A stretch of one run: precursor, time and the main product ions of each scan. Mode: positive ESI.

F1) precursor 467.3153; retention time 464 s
| Peak m/z | height |
| :-: | :-: |
| 80.9461 | 9 |
| 95.0880 | 8 |
| 137.0625 | 7 |
| 155.0087 | 8 |
| 187.1468 | 7 |
| 231.1590 | 11 |
| 247.0738 | 9 |
| 249.1844 | 7 |
| 283.0773 | 7 |
| 310.2305 | 9 |
| 325.0865 | 8 |
| 327.2241 | 8 |
| 339.2297 | 100 |
| 340.2395 | 28 |
| 343.2223 | 7 |
| 348.8344 | 7 |
| 355.2248 | 9 |
| 372.7022 | 11 |
| 446.3695 | 9 |
| 448.4211 | 11 |
| 464.3598 | 7 |
| 467.3122 | 75 |

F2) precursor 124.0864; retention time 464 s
| Peak m/z | height |
| :-: | :-: |
| 116.9707 | 6 |
| 124.0865 | 100 |

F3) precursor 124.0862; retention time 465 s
| Peak m/z | height |
| :-: | :-: |
| 107.0871 | 4 |
| 124.0877 | 100 |

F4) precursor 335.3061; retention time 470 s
| Peak m/z | height |
| :-: | :-: |
| 86.0982 | 50 |
| 95.0835 | 27 |
| 109.0993 | 38 |
| 113.1364 | 30 |
| 123.1177 | 30 |
| 134.9236 | 38 |
| 137.0777 | 58 |
| 139.0893 | 42 |
| 149.1307 | 28 |
| 156.1454 | 24 |
| 163.9069 | 35 |
| 235.1233 | 28 |
| 240.2381 | 49 |
| 244.2119 | 35 |
| 277.1531 | 45 |
| 290.8963 | 30 |
| 312.7020 | 24 |
| 317.2915 | 100 |
| 318.2970 | 34 |
| 319.3028 | 36 |
| 327.9137 | 22 |

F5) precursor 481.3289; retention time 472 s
| Peak m/z | height |
| :-: | :-: |
| 109.0968 | 2 |
| 123.0960 | 2 |
| 165.0899 | 11 |
| 339.2308 | 100 |
| 340.2321 | 28 |
| 421.3094 | 5 |
| 479.3487 | 2 |
| 481.3260 | 36 |

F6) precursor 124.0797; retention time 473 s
| Peak m/z | height |
| :-: | :-: |
| 112.9491 | 75 |
| 115.9421 | 100 |
| 116.9699 | 56 |

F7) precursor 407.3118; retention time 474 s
| Peak m/z | height |
| :-: | :-: |
| 123.1077 | 8 |
| 125.0622 | 6 |
| 130.0906 | 8 |
| 137.1304 | 6 |
| 151.0743 | 15 |
| 156.0072 | 7 |
| 163.0194 | 6 |
| 184.0736 | 6 |
| 185.0449 | 7 |
| 189.0801 | 12 |
| 200.0885 | 6 |
| 202.9891 | 9 |
| 224.9829 | 9 |
| 231.0368 | 7 |
| 241.9511 | 6 |
| 264.2743 | 8 |
| 273.9301 | 7 |
| 291.1662 | 8 |
| 350.3463 | 6 |
| 364.3699 | 8 |
| 405.1837 | 10 |
| 407.3170 | 100 |

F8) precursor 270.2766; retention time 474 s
| Peak m/z | height |
| :-: | :-: |
| 97.0999 | 11 |
| 151.1454 | 7 |
| 229.2360 | 16 |
| 270.2788 | 100 |

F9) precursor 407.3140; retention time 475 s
| Peak m/z | height |
| :-: | :-: |
| 124.0776 | 11 |
| 125.0001 | 7 |
| 149.1327 | 7 |
| 154.9973 | 7 |
| 161.1356 | 8 |
| 178.1688 | 6 |
| 184.0721 | 8 |
| 238.0900 | 7 |
| 240.8890 | 7 |
| 251.1379 | 5 |
| 264.0036 | 8 |
| 277.7785 | 6 |
| 279.2148 | 7 |
| 280.0907 | 6 |
| 314.9713 | 5 |
| 319.1488 | 6 |
| 360.3452 | 8 |
| 387.3247 | 5 |
| 390.2102 | 6 |
| 405.3354 | 5 |
| 407.3113 | 100 |

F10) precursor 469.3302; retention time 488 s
| Peak m/z | height |
| :-: | :-: |
| 76.0402 | 8 |
| 84.0790 | 10 |
| 98.9867 | 13 |
| 140.0677 | 8 |
| 155.0110 | 14 |
| 173.0175 | 7 |
| 195.9960 | 7 |
| 229.0067 | 6 |
| 243.2004 | 6 |
| 260.8590 | 7 |
| 284.8134 | 12 |
| 312.2479 | 7 |
| 327.1563 | 6 |
| 341.2443 | 100 |
| 342.2475 | 26 |
| 343.2557 | 13 |
| 369.2758 | 9 |
| 400.7491 | 7 |
| 426.3060 | 8 |
| 451.3157 | 7 |
| 467.4043 | 7 |
| 469.3350 | 41 |

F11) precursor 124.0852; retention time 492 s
| Peak m/z | height |
| :-: | :-: |
| 83.0585 | 2 |
| 120.9806 | 2 |
| 124.0869 | 100 |

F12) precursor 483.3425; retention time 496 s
| Peak m/z | height |
| :-: | :-: |
| 80.9456 | 7 |
| 83.0178 | 5 |
| 85.0997 | 6 |
| 165.0862 | 23 |
| 173.0206 | 8 |
| 184.8965 | 13 |
| 185.8943 | 7 |
| 247.0653 | 5 |
| 263.2609 | 6 |
| 266.8163 | 5 |
| 308.3427 | 6 |
| 313.2705 | 8 |
| 316.1968 | 7 |
| 341.2478 | 100 |
| 342.2520 | 14 |
| 343.0735 | 6 |
| 359.2534 | 6 |
| 423.3243 | 8 |
| 443.2279 | 6 |
| 459.7542 | 5 |
| 481.3472 | 6 |
| 481.4957 | 7 |

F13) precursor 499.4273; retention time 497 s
| Peak m/z | height |
| :-: | :-: |
| 81.0694 | 6 |
| 120.9886 | 5 |
| 136.9959 | 5 |
| 141.0696 | 7 |
| 146.9104 | 8 |
| 160.9721 | 5 |
| 162.9132 | 10 |
| 184.8991 | 5 |
| 189.0629 | 6 |
| 190.9029 | 7 |
| 198.9737 | 5 |
| 218.9423 | 5 |
| 282.2729 | 5 |
| 284.8136 | 11 |
| 296.9144 | 6 |
| 333.8611 | 6 |
| 386.3681 | 5 |
| 388.8500 | 5 |
| 443.2784 | 6 |
| 458.2211 | 6 |
| 481.4220 | 13 |
| 499.4319 | 100 |

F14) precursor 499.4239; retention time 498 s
| Peak m/z | height |
| :-: | :-: |
| 90.9762 | 8 |
| 147.0438 | 6 |
| 180.1076 | 6 |
| 184.0056 | 5 |
| 184.8943 | 7 |
| 194.8820 | 6 |
| 226.9574 | 6 |
| 284.8122 | 14 |
| 302.8297 | 7 |
| 320.8750 | 7 |
| 346.7934 | 7 |
| 384.7427 | 5 |
| 388.3807 | 5 |
| 414.3289 | 7 |
| 422.7625 | 6 |
| 440.4078 | 5 |
| 444.7415 | 6 |
| 481.4217 | 9 |
| 482.4004 | 7 |
| 482.4667 | 5 |
| 497.8286 | 6 |
| 499.4270 | 100 |

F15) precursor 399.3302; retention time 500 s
| Peak m/z | height |
| :-: | :-: |
| 80.9456 | 54 |
| 125.1337 | 100 |
| 151.1422 | 52 |
| 161.9880 | 43 |
| 165.9263 | 39 |
| 171.1213 | 39 |
| 179.0580 | 54 |
| 190.8987 | 50 |
| 233.1022 | 67 |
| 248.9152 | 41 |
| 282.8206 | 52 |
| 284.8145 | 43 |
| 330.1073 | 69 |
| 331.9920 | 44 |
| 337.1660 | 41 |
| 352.8481 | 87 |
| 371.3411 | 85 |
| 379.3236 | 59 |
| 381.2786 | 41 |
| 382.3445 | 85 |
| 397.1809 | 50 |
| 397.7531 | 39 |

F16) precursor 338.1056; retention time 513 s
| Peak m/z | height |
| :-: | :-: |
| 97.1021 | 27 |
| 109.1019 | 29 |
| 132.9880 | 25 |
| 142.1213 | 23 |
| 179.1125 | 31 |
| 189.0059 | 32 |
| 197.2003 | 41 |
| 225.1358 | 43 |
| 268.2757 | 23 |
| 296.1757 | 39 |
| 321.3093 | 41 |
| 328.2451 | 40 |
| 336.2010 | 24 |
| 338.1058 | 100 |

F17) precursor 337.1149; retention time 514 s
| Peak m/z | height |
| :-: | :-: |
| 135.0042 | 37 |
| 184.8904 | 41 |
| 191.8985 | 41 |
| 251.0823 | 56 |
| 258.8716 | 37 |
| 296.3033 | 52 |
| 335.3254 | 100 |

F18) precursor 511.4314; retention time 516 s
| Peak m/z | height |
| :-: | :-: |
| 142.0256 | 7 |
| 147.1186 | 8 |
| 168.0869 | 9 |
| 184.8884 | 17 |
| 236.2466 | 6 |
| 250.0517 | 6 |
| 253.0363 | 18 |
| 284.7991 | 7 |
| 333.1657 | 7 |
| 339.2868 | 6 |
| 345.2204 | 7 |
| 346.7692 | 8 |
| 369.3293 | 9 |
| 424.7335 | 10 |
| 451.4058 | 50 |
| 451.9368 | 7 |
| 452.4094 | 27 |
| 471.7522 | 6 |
| 494.0060 | 6 |
| 494.4083 | 11 |
| 502.5367 | 6 |
| 511.4283 | 100 |

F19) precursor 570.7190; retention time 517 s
| Peak m/z | height |
| :-: | :-: |
| 90.9749 | 6 |
| 252.8800 | 6 |
| 264.2614 | 7 |
| 268.9527 | 6 |
| 270.2773 | 11 |
| 284.8195 | 6 |
| 300.2881 | 7 |
| 302.1915 | 6 |
| 352.6729 | 6 |
| 368.0001 | 8 |
| 430.9070 | 9 |
| 527.0219 | 6 |
| 528.9740 | 8 |
| 534.5281 | 12 |
| 552.4979 | 7 |
| 552.5402 | 51 |
| 553.5518 | 19 |
| 554.5358 | 6 |
| 568.4295 | 7 |
| 568.5187 | 11 |
| 568.5743 | 15 |
| 570.7177 | 100 |

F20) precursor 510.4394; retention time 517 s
| Peak m/z | height |
| :-: | :-: |
| 97.0975 | 13 |
| 113.0593 | 9 |
| 142.0272 | 34 |
| 145.1063 | 9 |
| 184.8874 | 18 |
| 208.8874 | 9 |
| 221.1358 | 9 |
| 224.8856 | 9 |
| 264.2766 | 17 |
| 323.1515 | 10 |
| 339.1959 | 12 |
| 342.7694 | 9 |
| 343.7741 | 15 |
| 353.7991 | 10 |
| 415.7762 | 12 |
| 441.2453 | 9 |
| 451.4138 | 37 |
| 452.4128 | 24 |
| 484.6843 | 9 |
| 490.4707 | 11 |
| 507.2907 | 10 |
| 510.4430 | 100 |

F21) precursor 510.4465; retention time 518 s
| Peak m/z | height |
| :-: | :-: |
| 82.9461 | 13 |
| 142.0271 | 23 |
| 147.9971 | 7 |
| 164.1531 | 7 |
| 167.1470 | 7 |
| 204.9301 | 7 |
| 206.8927 | 10 |
| 243.2002 | 9 |
| 254.2220 | 9 |
| 284.8104 | 9 |
| 285.2652 | 7 |
| 339.2905 | 10 |
| 369.3495 | 9 |
| 370.3549 | 10 |
| 388.3767 | 10 |
| 404.1442 | 7 |
| 451.4052 | 72 |
| 452.4119 | 44 |
| 493.4116 | 14 |
| 507.3797 | 9 |
| 508.4153 | 7 |
| 510.4457 | 100 |

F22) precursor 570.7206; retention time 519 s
| Peak m/z | height |
| :-: | :-: |
| 164.0088 | 10 |
| 184.8890 | 22 |
| 200.9555 | 10 |
| 210.8832 | 6 |
| 226.9520 | 9 |
| 233.1775 | 8 |
| 252.2661 | 18 |
| 255.2324 | 6 |
| 267.1754 | 6 |
| 270.2753 | 21 |
| 275.2115 | 6 |
| 300.2907 | 8 |
| 302.1781 | 6 |
| 311.2063 | 7 |
| 372.0061 | 6 |
| 530.9475 | 7 |
| 534.5276 | 13 |
| 536.5357 | 14 |
| 552.5425 | 30 |
| 553.5406 | 11 |
| 568.5745 | 20 |
| 570.7203 | 100 |

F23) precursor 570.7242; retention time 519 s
| Peak m/z | height |
| :-: | :-: |
| 138.1287 | 4 |
| 143.1015 | 4 |
| 175.1396 | 5 |
| 184.8906 | 5 |
| 200.9463 | 4 |
| 234.1860 | 5 |
| 270.2784 | 4 |
| 270.8551 | 4 |
| 306.2126 | 4 |
| 344.9099 | 6 |
| 345.2763 | 4 |
| 355.8161 | 5 |
| 402.7431 | 4 |
| 457.5041 | 6 |
| 531.1263 | 5 |
| 534.5298 | 7 |
| 550.5278 | 5 |
| 552.5455 | 9 |
| 554.5090 | 5 |
| 568.5704 | 18 |
| 569.1622 | 5 |
| 570.7213 | 100 |

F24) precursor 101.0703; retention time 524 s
| Peak m/z | height |
| :-: | :-: |
| 99.0017 | 7 |
| 101.0709 | 100 |

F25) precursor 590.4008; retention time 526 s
| Peak m/z | height |
| :-: | :-: |
| 117.0917 | 7 |
| 139.0589 | 8 |
| 158.9645 | 8 |
| 184.8907 | 21 |
| 186.1057 | 8 |
| 190.9017 | 19 |
| 191.9023 | 9 |
| 264.2751 | 8 |
| 284.8163 | 15 |
| 300.7852 | 7 |
| 301.1587 | 9 |
| 310.3138 | 7 |
| 327.8304 | 7 |
| 343.1733 | 18 |
| 424.7515 | 7 |
| 438.7940 | 7 |
| 576.5731 | 11 |
| 587.5485 | 100 |
| 588.4221 | 19 |
| 588.4958 | 8 |
| 588.5530 | 42 |
| 590.4000 | 83 |

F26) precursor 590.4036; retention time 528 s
| Peak m/z | height |
| :-: | :-: |
| 184.8879 | 9 |
| 199.1737 | 6 |
| 226.9568 | 8 |
| 252.2618 | 5 |
| 305.8821 | 9 |
| 309.3268 | 7 |
| 310.3098 | 9 |
| 342.7847 | 5 |
| 343.1679 | 9 |
| 352.8955 | 7 |
| 420.8443 | 7 |
| 444.7207 | 5 |
| 544.2551 | 5 |
| 587.4319 | 5 |
| 587.5462 | 100 |
| 587.6188 | 7 |
| 588.3671 | 7 |
| 588.3920 | 6 |
| 588.5112 | 8 |
| 588.5540 | 29 |
| 588.7024 | 5 |
| 590.3997 | 86 |

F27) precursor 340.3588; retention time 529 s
| Peak m/z | height |
| :-: | :-: |
| 86.1019 | 10 |
| 116.9527 | 6 |
| 173.0115 | 6 |
| 190.9079 | 6 |
| 209.0876 | 5 |
| 214.2134 | 5 |
| 293.1472 | 8 |
| 295.1483 | 5 |
| 296.1483 | 9 |
| 296.7631 | 5 |
| 337.8885 | 6 |
| 338.1020 | 5 |
| 338.3440 | 16 |
| 340.3573 | 100 |

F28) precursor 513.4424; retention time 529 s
| Peak m/z | height |
| :-: | :-: |
| 87.0435 | 7 |
| 90.9747 | 10 |
| 142.0258 | 12 |
| 184.8988 | 10 |
| 189.1388 | 7 |
| 205.1397 | 7 |
| 216.9220 | 7 |
| 254.1464 | 9 |
| 283.8803 | 8 |
| 294.1269 | 7 |
| 325.2702 | 13 |
| 339.2946 | 6 |
| 344.1401 | 12 |
| 345.0476 | 7 |
| 350.8052 | 8 |
| 386.3893 | 12 |
| 421.2070 | 7 |
| 481.4186 | 18 |
| 496.4462 | 8 |
| 496.4765 | 7 |
| 511.4512 | 8 |
| 513.4440 | 100 |

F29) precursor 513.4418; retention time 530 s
| Peak m/z | height |
| :-: | :-: |
| 80.9511 | 15 |
| 97.0929 | 11 |
| 104.9825 | 9 |
| 107.9671 | 12 |
| 132.9899 | 11 |
| 140.0694 | 19 |
| 151.0883 | 8 |
| 164.9098 | 8 |
| 180.9209 | 9 |
| 203.0635 | 10 |
| 214.1858 | 9 |
| 236.2334 | 12 |
| 290.2999 | 8 |
| 386.4023 | 12 |
| 387.3605 | 8 |
| 412.2768 | 10 |
| 446.7967 | 9 |
| 451.4146 | 10 |
| 481.4151 | 16 |
| 496.4131 | 19 |
| 496.4706 | 13 |
| 513.4472 | 100 |

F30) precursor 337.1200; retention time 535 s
| Peak m/z | height |
| :-: | :-: |
| 83.0877 | 59 |
| 97.0995 | 36 |
| 133.0188 | 49 |
| 182.0299 | 68 |
| 187.0277 | 51 |
| 198.1863 | 46 |
| 220.9744 | 41 |
| 253.1521 | 41 |
| 296.2983 | 34 |
| 302.8043 | 27 |
| 317.2901 | 27 |
| 335.2165 | 100 |
| 335.2495 | 32 |

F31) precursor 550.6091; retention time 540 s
| Peak m/z | height |
| :-: | :-: |
| 82.9454 | 22 |
| 88.0488 | 28 |
| 107.9690 | 18 |
| 133.0785 | 20 |
| 140.0723 | 17 |
| 141.1304 | 20 |
| 170.9671 | 18 |
| 185.9914 | 18 |
| 216.9214 | 23 |
| 226.9523 | 49 |
| 265.2820 | 26 |
| 298.3489 | 100 |
| 299.0220 | 24 |
| 306.0376 | 17 |
| 386.7470 | 17 |
| 404.3360 | 18 |
| 459.6728 | 17 |
| 461.2198 | 24 |
| 532.0967 | 29 |
| 547.3922 | 22 |
| 547.4284 | 22 |
| 548.4397 | 26 |

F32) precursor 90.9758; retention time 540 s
| Peak m/z | height |
| :-: | :-: |
| 74.9357 | 71 |
| 88.0638 | 100 |

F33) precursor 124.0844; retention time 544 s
| Peak m/z | height |
| :-: | :-: |
| 84.0418 | 1 |
| 116.9710 | 2 |
| 124.0875 | 100 |

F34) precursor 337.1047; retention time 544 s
| Peak m/z | height |
| :-: | :-: |
| 150.1400 | 4 |
| 152.0071 | 3 |
| 184.8971 | 3 |
| 252.8797 | 4 |
| 262.0140 | 3 |
| 277.1207 | 3 |
| 289.2128 | 2 |
| 291.0886 | 3 |
| 308.9105 | 3 |
| 337.1073 | 100 |

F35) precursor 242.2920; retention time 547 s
| Peak m/z | height |
| :-: | :-: |
| 87.9868 | 67 |
| 90.9772 | 62 |
| 100.9586 | 51 |
| 210.8875 | 100 |

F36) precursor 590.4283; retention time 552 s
| Peak m/z | height |
| :-: | :-: |
| 80.9480 | 17 |
| 82.9505 | 6 |
| 90.9762 | 10 |
| 128.1511 | 7 |
| 184.8916 | 17 |
| 258.8960 | 10 |
| 284.8125 | 8 |
| 310.3320 | 7 |
| 333.1842 | 6 |
| 354.9787 | 6 |
| 389.8540 | 5 |
| 532.4305 | 7 |
| 532.4704 | 17 |
| 533.4834 | 14 |
| 537.4089 | 7 |
| 585.2140 | 9 |
| 587.4408 | 7 |
| 587.4862 | 11 |
| 587.5532 | 100 |
| 588.3173 | 7 |
| 588.3870 | 13 |
| 588.5510 | 40 |

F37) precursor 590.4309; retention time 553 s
| Peak m/z | height |
| :-: | :-: |
| 96.0669 | 5 |
| 117.9645 | 7 |
| 216.9218 | 12 |
| 252.8736 | 8 |
| 257.1609 | 5 |
| 284.8091 | 5 |
| 296.9918 | 5 |
| 343.1700 | 5 |
| 343.7666 | 5 |
| 352.8017 | 12 |
| 352.8972 | 6 |
| 353.7838 | 6 |
| 381.0191 | 5 |
| 467.2326 | 6 |
| 488.4202 | 8 |
| 531.2903 | 6 |
| 532.4732 | 15 |
| 533.4772 | 6 |
| 587.4672 | 6 |
| 587.5505 | 100 |
| 588.3857 | 12 |
| 588.5565 | 39 |

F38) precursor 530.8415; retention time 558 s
| Peak m/z | height |
| :-: | :-: |
| 82.9440 | 9 |
| 90.9593 | 8 |
| 90.9783 | 15 |
| 179.8932 | 6 |
| 184.8862 | 6 |
| 185.8952 | 6 |
| 190.9019 | 22 |
| 191.9020 | 9 |
| 195.1091 | 8 |
| 226.9505 | 100 |
| 236.2454 | 8 |
| 242.8518 | 8 |
| 256.9626 | 7 |
| 267.1118 | 6 |
| 388.8134 | 6 |
| 398.8332 | 6 |
| 409.7308 | 7 |
| 464.9341 | 8 |
| 484.3871 | 8 |
| 509.6831 | 10 |
| 528.4583 | 12 |
| 529.2656 | 6 |

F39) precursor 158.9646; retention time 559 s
| Peak m/z | height |
| :-: | :-: |
| 90.9766 | 100 |
| 91.0588 | 6 |
| 101.9435 | 7 |
| 102.0904 | 6 |
| 108.9937 | 5 |
| 115.9731 | 8 |
| 116.9661 | 7 |
| 117.9584 | 6 |

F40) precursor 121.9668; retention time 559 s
| Peak m/z | height |
| :-: | :-: |
| 80.9392 | 21 |
| 121.9645 | 100 |

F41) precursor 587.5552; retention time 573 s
| Peak m/z | height |
| :-: | :-: |
| 124.0552 | 4 |
| 184.8847 | 4 |
| 190.9708 | 4 |
| 216.9182 | 10 |
| 218.9170 | 6 |
| 228.0680 | 4 |
| 287.0830 | 4 |
| 304.9982 | 4 |
| 318.0125 | 4 |
| 352.9147 | 4 |
| 353.8832 | 4 |
| 362.1865 | 4 |
| 363.1940 | 3 |
| 369.0002 | 3 |
| 370.8631 | 4 |
| 472.6882 | 4 |
| 531.2524 | 5 |
| 543.3080 | 4 |
| 583.8965 | 5 |
| 584.0645 | 7 |
| 585.5576 | 5 |
| 587.5481 | 100 |

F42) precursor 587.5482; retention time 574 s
| Peak m/z | height |
| :-: | :-: |
| 184.8874 | 10 |
| 190.9048 | 6 |
| 192.9041 | 6 |
| 211.0447 | 8 |
| 216.0822 | 5 |
| 226.9520 | 6 |
| 236.1449 | 6 |
| 243.8462 | 5 |
| 255.0617 | 8 |
| 264.2692 | 6 |
| 297.7679 | 7 |
| 299.8309 | 7 |
| 315.0948 | 5 |
| 320.8666 | 5 |
| 325.1993 | 5 |
| 383.0647 | 5 |
| 420.8936 | 6 |
| 565.3344 | 5 |
| 584.0607 | 9 |
| 584.3912 | 20 |
| 584.7217 | 6 |
| 587.5549 | 100 |

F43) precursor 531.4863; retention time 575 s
| Peak m/z | height |
| :-: | :-: |
| 90.9765 | 8 |
| 122.0670 | 2 |
| 134.0964 | 2 |
| 139.0755 | 2 |
| 157.9971 | 2 |
| 158.9671 | 6 |
| 173.1239 | 2 |
| 197.9445 | 2 |
| 226.9527 | 49 |
| 228.9451 | 2 |
| 236.9042 | 2 |
| 293.0269 | 2 |
| 295.0303 | 2 |
| 296.8728 | 2 |
| 299.1208 | 2 |
| 335.1102 | 2 |
| 369.1892 | 2 |
| 396.9840 | 2 |
| 518.5150 | 2 |
| 529.3606 | 2 |
| 529.4052 | 2 |
| 531.4866 | 100 |

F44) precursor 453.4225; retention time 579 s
| Peak m/z | height |
| :-: | :-: |
| 80.9454 | 5 |
| 90.9740 | 5 |
| 181.0173 | 5 |
| 187.1457 | 5 |
| 205.0441 | 8 |
| 214.0972 | 5 |
| 216.9273 | 26 |
| 218.8651 | 6 |
| 226.9498 | 8 |
| 253.1371 | 5 |
| 310.2743 | 6 |
| 311.1922 | 6 |
| 325.1929 | 5 |
| 326.0031 | 6 |
| 326.8778 | 10 |
| 332.9608 | 6 |
| 334.2048 | 7 |
| 397.0725 | 5 |
| 405.1421 | 6 |
| 437.4160 | 5 |
| 451.0096 | 5 |
| 453.4251 | 100 |

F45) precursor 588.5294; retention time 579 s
| Peak m/z | height |
| :-: | :-: |
| 80.9484 | 23 |
| 86.1018 | 18 |
| 90.9791 | 32 |
| 123.0413 | 21 |
| 184.8899 | 19 |
| 252.2682 | 27 |
| 264.2644 | 100 |
| 265.2755 | 29 |
| 282.2775 | 19 |
| 283.2872 | 18 |
| 348.2360 | 13 |
| 352.9112 | 14 |
| 390.2664 | 16 |
| 429.3065 | 18 |
| 451.0083 | 19 |
| 529.4814 | 15 |
| 552.5837 | 19 |
| 567.5762 | 14 |
| 570.5303 | 34 |
| 571.5297 | 28 |
| 585.5206 | 14 |
| 586.5294 | 24 |

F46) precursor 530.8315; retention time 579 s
| Peak m/z | height |
| :-: | :-: |
| 80.9484 | 8 |
| 90.9779 | 24 |
| 117.0998 | 8 |
| 158.9632 | 52 |
| 168.9940 | 6 |
| 184.9007 | 6 |
| 192.0155 | 7 |
| 195.9766 | 6 |
| 226.9230 | 13 |
| 226.9524 | 100 |
| 260.7908 | 7 |
| 271.2890 | 7 |
| 283.0026 | 8 |
| 284.8130 | 10 |
| 294.9314 | 9 |
| 337.0615 | 7 |
| 365.1097 | 8 |
| 387.2488 | 6 |
| 486.8310 | 6 |
| 486.9808 | 6 |
| 509.5163 | 15 |
| 528.5248 | 7 |

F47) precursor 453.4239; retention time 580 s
| Peak m/z | height |
| :-: | :-: |
| 80.9468 | 6 |
| 82.9455 | 8 |
| 90.9765 | 11 |
| 104.0028 | 3 |
| 149.1100 | 3 |
| 158.9609 | 5 |
| 177.9987 | 4 |
| 187.0383 | 3 |
| 216.9240 | 12 |
| 217.8612 | 3 |
| 231.1568 | 3 |
| 295.1498 | 4 |
| 323.1574 | 8 |
| 383.0006 | 3 |
| 412.9662 | 6 |
| 423.3206 | 4 |
| 436.4234 | 11 |
| 450.2185 | 4 |
| 450.9975 | 6 |
| 451.2736 | 4 |
| 451.3137 | 6 |
| 453.4214 | 100 |

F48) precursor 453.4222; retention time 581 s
| Peak m/z | height |
| :-: | :-: |
| 80.9491 | 3 |
| 82.9429 | 4 |
| 120.9879 | 3 |
| 123.0916 | 4 |
| 150.1497 | 5 |
| 184.8931 | 3 |
| 190.9220 | 3 |
| 201.0008 | 3 |
| 216.9207 | 18 |
| 218.9251 | 5 |
| 278.0464 | 3 |
| 287.9945 | 6 |
| 299.2495 | 3 |
| 371.1700 | 3 |
| 372.1515 | 5 |
| 383.1599 | 3 |
| 407.1229 | 3 |
| 413.0655 | 3 |
| 450.3930 | 3 |
| 451.1815 | 3 |
| 451.3096 | 3 |
| 453.4216 | 100 |

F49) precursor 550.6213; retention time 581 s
| Peak m/z | height |
| :-: | :-: |
| 133.0657 | 10 |
| 153.0408 | 9 |
| 161.9999 | 13 |
| 175.1496 | 8 |
| 184.8862 | 7 |
| 210.1459 | 9 |
| 216.9238 | 16 |
| 221.1141 | 10 |
| 226.9470 | 9 |
| 243.9316 | 7 |
| 298.3470 | 40 |
| 299.1177 | 7 |
| 299.3491 | 20 |
| 383.2666 | 11 |
| 416.9656 | 9 |
| 534.5272 | 8 |
| 547.3632 | 8 |
| 547.5043 | 11 |
| 548.0310 | 9 |
| 548.3435 | 12 |
| 548.3782 | 11 |
| 548.5029 | 100 |

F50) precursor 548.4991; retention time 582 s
| Peak m/z | height |
| :-: | :-: |
| 90.9769 | 8 |
| 162.0916 | 11 |
| 203.0951 | 12 |
| 298.3523 | 29 |
| 299.3658 | 11 |
| 343.0012 | 9 |
| 347.0427 | 10 |
| 380.9065 | 8 |
| 385.2282 | 13 |
| 399.3743 | 9 |
| 403.4512 | 10 |
| 413.4556 | 9 |
| 418.9581 | 11 |
| 427.8988 | 12 |
| 506.2616 | 8 |
| 542.5087 | 9 |
| 543.9876 | 8 |
| 545.2338 | 10 |
| 545.3774 | 16 |
| 545.5022 | 8 |
| 546.4348 | 8 |
| 548.5009 | 100 |

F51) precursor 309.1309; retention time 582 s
| Peak m/z | height |
| :-: | :-: |
| 81.0728 | 7 |
| 120.9441 | 9 |
| 147.0779 | 7 |
| 172.9820 | 10 |
| 175.0027 | 5 |
| 191.1075 | 8 |
| 199.0559 | 6 |
| 240.9748 | 7 |
| 260.8605 | 7 |
| 284.3049 | 7 |
| 307.2271 | 5 |
| 309.1302 | 100 |

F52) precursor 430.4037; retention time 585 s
| Peak m/z | height |
| :-: | :-: |
| 80.9484 | 5 |
| 85.0262 | 6 |
| 90.9764 | 11 |
| 95.0839 | 4 |
| 97.1006 | 9 |
| 121.1004 | 5 |
| 123.1201 | 5 |
| 145.0900 | 6 |
| 149.1353 | 8 |
| 152.9685 | 4 |
| 158.8435 | 5 |
| 158.9704 | 7 |
| 159.9672 | 5 |
| 161.1327 | 8 |
| 226.9496 | 32 |
| 251.0097 | 5 |
| 257.2368 | 5 |
| 261.2715 | 4 |
| 296.1194 | 4 |
| 395.7545 | 5 |
| 428.3043 | 13 |
| 430.4073 | 100 |

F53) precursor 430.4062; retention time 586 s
| Peak m/z | height |
| :-: | :-: |
| 90.9615 | 4 |
| 90.9757 | 17 |
| 91.9775 | 5 |
| 109.1021 | 4 |
| 135.1149 | 7 |
| 158.9444 | 5 |
| 158.9639 | 12 |
| 159.1185 | 4 |
| 162.1164 | 4 |
| 163.1114 | 4 |
| 187.1452 | 4 |
| 189.1737 | 4 |
| 191.1804 | 4 |
| 215.1751 | 5 |
| 226.8921 | 6 |
| 226.9512 | 56 |
| 250.9947 | 4 |
| 289.2921 | 4 |
| 295.0107 | 6 |
| 335.1761 | 6 |
| 408.9525 | 6 |
| 430.4068 | 100 |

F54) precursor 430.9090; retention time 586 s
| Peak m/z | height |
| :-: | :-: |
| 90.9785 | 10 |
| 129.1111 | 5 |
| 140.1079 | 6 |
| 147.1179 | 6 |
| 158.9616 | 26 |
| 166.0942 | 7 |
| 172.9870 | 4 |
| 177.0885 | 5 |
| 226.9177 | 9 |
| 226.9532 | 100 |
| 227.0648 | 5 |
| 260.8913 | 7 |
| 264.2387 | 5 |
| 275.2689 | 7 |
| 304.2625 | 5 |
| 345.2954 | 6 |
| 362.9291 | 8 |
| 398.3820 | 5 |
| 408.9842 | 5 |
| 414.2999 | 5 |
| 429.2778 | 13 |
| 429.3322 | 9 |

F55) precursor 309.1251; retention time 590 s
| Peak m/z | height |
| :-: | :-: |
| 90.9776 | 100 |
| 166.1636 | 55 |
| 185.0461 | 47 |
| 195.9698 | 41 |
| 242.8471 | 57 |
| 249.1106 | 43 |
| 249.1364 | 47 |
| 263.9757 | 73 |
| 264.8555 | 41 |
| 265.2156 | 33 |
| 266.1553 | 47 |
| 307.1740 | 51 |
| 307.3164 | 39 |

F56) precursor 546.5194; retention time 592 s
| Peak m/z | height |
| :-: | :-: |
| 106.9680 | 10 |
| 172.9812 | 11 |
| 190.9101 | 17 |
| 218.9251 | 9 |
| 220.9552 | 9 |
| 224.0379 | 9 |
| 226.9487 | 16 |
| 242.9236 | 14 |
| 244.8454 | 13 |
| 252.2835 | 17 |
| 264.2672 | 100 |
| 282.2766 | 44 |
| 298.3597 | 17 |
| 299.3487 | 26 |
| 308.9585 | 17 |
| 324.0259 | 19 |
| 352.8958 | 13 |
| 479.0977 | 9 |
| 534.3817 | 9 |
| 543.2975 | 12 |
| 544.5113 | 20 |
| 546.5168 | 43 |

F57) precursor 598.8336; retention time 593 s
| Peak m/z | height |
| :-: | :-: |
| 90.9755 | 22 |
| 146.9314 | 7 |
| 148.0111 | 8 |
| 158.9652 | 21 |
| 207.0245 | 7 |
| 226.9524 | 100 |
| 227.9487 | 10 |
| 273.1866 | 7 |
| 294.9381 | 36 |
| 296.9190 | 9 |
| 300.2797 | 7 |
| 306.0105 | 8 |
| 329.0004 | 9 |
| 337.1095 | 8 |
| 362.9234 | 19 |
| 394.8873 | 15 |
| 461.9946 | 7 |
| 473.1847 | 7 |
| 551.8652 | 8 |
| 583.3558 | 10 |
| 596.3641 | 10 |
| 596.6085 | 11 |

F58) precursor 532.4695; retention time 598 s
| Peak m/z | height |
| :-: | :-: |
| 80.9485 | 3 |
| 90.9760 | 22 |
| 135.0030 | 3 |
| 158.9663 | 22 |
| 184.8890 | 2 |
| 191.0184 | 3 |
| 200.9528 | 4 |
| 226.9520 | 100 |
| 227.9561 | 3 |
| 230.9884 | 3 |
| 231.0954 | 2 |
| 262.2593 | 4 |
| 294.9438 | 4 |
| 306.2804 | 4 |
| 327.1469 | 3 |
| 362.9190 | 6 |
| 394.9784 | 3 |
| 395.0175 | 3 |
| 455.2836 | 3 |
| 514.4615 | 3 |
| 529.3534 | 4 |
| 532.4722 | 47 |

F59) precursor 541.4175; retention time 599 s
| Peak m/z | height |
| :-: | :-: |
| 87.0437 | 9 |
| 200.9526 | 27 |
| 234.7450 | 9 |
| 241.0977 | 8 |
| 256.2632 | 9 |
| 266.2853 | 17 |
| 267.2905 | 19 |
| 270.9779 | 9 |
| 273.1826 | 15 |
| 284.2897 | 13 |
| 287.1247 | 8 |
| 287.1960 | 60 |
| 302.3063 | 11 |
| 302.9518 | 8 |
| 336.9340 | 22 |
| 336.9918 | 8 |
| 376.1454 | 10 |
| 494.8853 | 9 |
| 522.5240 | 60 |
| 523.5316 | 21 |
| 539.3908 | 9 |
| 541.4200 | 100 |

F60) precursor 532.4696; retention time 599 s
| Peak m/z | height |
| :-: | :-: |
| 90.9767 | 29 |
| 158.9637 | 36 |
| 171.9975 | 5 |
| 191.0180 | 8 |
| 208.9594 | 6 |
| 226.9523 | 100 |
| 253.9312 | 5 |
| 260.9608 | 6 |
| 263.9581 | 5 |
| 264.2717 | 5 |
| 326.9831 | 5 |
| 329.0033 | 5 |
| 337.1277 | 5 |
| 345.2415 | 4 |
| 362.9207 | 20 |
| 367.0752 | 5 |
| 376.3628 | 4 |
| 448.3038 | 6 |
| 469.0629 | 5 |
| 514.4489 | 7 |
| 530.3738 | 5 |
| 532.4753 | 58 |

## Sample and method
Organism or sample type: Homo sapiens
Acquired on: impact
Time: day 18
Method: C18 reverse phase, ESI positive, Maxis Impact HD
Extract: ethanol-water (9:1)
Clinical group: healthy
Material: feces
Project: Malawi Legume Study
Repository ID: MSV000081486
